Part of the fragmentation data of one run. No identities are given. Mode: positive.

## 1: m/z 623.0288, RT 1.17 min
(540.008,10000)
(623.033,8234)
(395.970,3439)
(477.998,3077)
(393.967,2671)
(475.996,2580)

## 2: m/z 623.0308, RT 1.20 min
(540.003,10000)
(477.991,8028)
(558.019,3714)
(413.979,2500)

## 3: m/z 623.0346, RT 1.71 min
(623.030,10000)
(540.007,7869)
(558.017,3215)
(477.988,3082)
(393.975,2164)
(413.978,1934)

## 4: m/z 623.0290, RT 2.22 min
(623.032,10000)
(540.010,9442)
(477.989,5146)
(558.022,3786)
(331.951,3701)
(393.975,3361)
(475.985,2723)
(311.950,2553)

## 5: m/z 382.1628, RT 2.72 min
(120.078,10000)
(235.102,1409)
(121.080,1084)
(217.087,966)
(130.049,752)
(173.126,553)
(103.050,531)
(110.067,472)
(102.051,435)

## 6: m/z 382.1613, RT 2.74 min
(120.077,10000)
(235.105,1331)
(121.082,1281)
(217.095,987)
(173.125,809)
(84.041,798)
(146.092,527)
(130.050,427)
(88.034,416)
(129.098,377)
(136.075,366)
(84.078,316)

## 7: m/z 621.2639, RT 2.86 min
(540.006,10000)
(159.087,6016)
(477.975,5938)
(136.072,4360)

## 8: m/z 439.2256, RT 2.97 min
(110.067,10000)
(215.138,4092)
(70.059,2922)
(72.075,2712)
(143.116,2532)
(199.107,2399)
(227.102,2273)
(396.155,2266)
(221.103,2224)
(354.173,1315)
(356.146,1098)
(352.202,1042)
(378.142,944)
(102.050,832)
(267.112,825)
(233.106,685)
(171.109,671)
(156.073,657)
(239.111,637)
(136.080,615)
(216.141,602)
(424.144,602)
(334.188,594)
(111.069,559)
(141.095,475)
(258.147,475)
(354.673,475)
(162.096,448)
(235.118,441)
(222.106,427)
(231.092,413)
(316.184,413)
(368.162,406)

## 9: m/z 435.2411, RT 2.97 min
(203.102,10000)
(244.166,7783)
(231.096,3079)
(185.092,2996)
(169.095,2966)
(358.209,2854)
(325.187,2529)
(183.147,2274)
(211.145,2124)
(102.051,2109)
(140.068,1982)
(70.061,1840)
(141.100,1659)
(158.081,1427)
(168.064,1396)
(173.091,1337)
(110.070,1194)
(141.067,1156)
(159.076,1133)
(215.138,1066)
(86.093,1051)
(84.077,999)
(396.226,991)
(84.039,923)
(341.188,818)
(264.170,803)
(130.083,766)
(226.158,743)
(186.077,735)
(167.078,714)
(147.108,691)
(313.188,691)
(169.056,683)
(282.184,646)
(326.188,646)
(195.077,623)

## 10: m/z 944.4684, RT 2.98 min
(416.216,10000)
(417.218,2354)
(398.202,2025)
(383.195,1766)
(529.263,1489)
(270.149,1376)
(248.124,1287)
(511.256,1161)
(365.183,820)
(944.467,745)
(300.156,719)
(544.273,707)
(215.137,694)
(526.263,694)
(141.065,587)
(101.066,580)
(147.076,536)
(416.170,505)
(226.122,492)
(493.242,467)
(131.078,461)
(84.040,442)
(282.145,435)
(366.180,416)
(319.166,410)
(258.108,391)
(399.193,385)
(527.254,378)
(697.349,359)
(798.392,359)

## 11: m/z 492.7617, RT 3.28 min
(120.078,10000)
(165.102,5034)
(276.133,1981)
(244.167,1504)
(242.081,1456)
(259.108,1339)
(201.124,1261)
(121.078,1237)
(219.132,1221)
(186.088,893)
(329.184,861)
(325.187,838)
(86.089,799)
(197.128,799)
(140.069,744)
(185.092,713)
(312.159,713)
(203.104,673)
(213.087,626)
(215.134,619)
(173.125,533)
(358.209,517)
(142.120,501)
(147.108,493)
(240.105,470)
(326.159,454)
(110.072,446)

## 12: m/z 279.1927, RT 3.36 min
(108.041,10000)
(124.084,9941)
(186.032,9585)
(156.009,7925)
(204.045,5728)
(213.112,1582)
(92.045,1516)
(125.086,1423)
(86.091,982)
(157.011,798)
(187.039,784)
(197.100,751)
(214.115,481)
(110.055,448)
(122.069,415)
(215.134,402)
(115.081,376)

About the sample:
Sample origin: Homo sapiens
Acquired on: maXis
Study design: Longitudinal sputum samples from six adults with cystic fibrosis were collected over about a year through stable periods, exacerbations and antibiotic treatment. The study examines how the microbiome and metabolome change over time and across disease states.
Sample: method: Bruker maXis Impact II, C18 reversed-phase LC-MS/MS; material: sputum; extract: ethyl acetate and methanol; clinical group: cystic fibrosis
Study: Longitudinal CF Sputum Samples
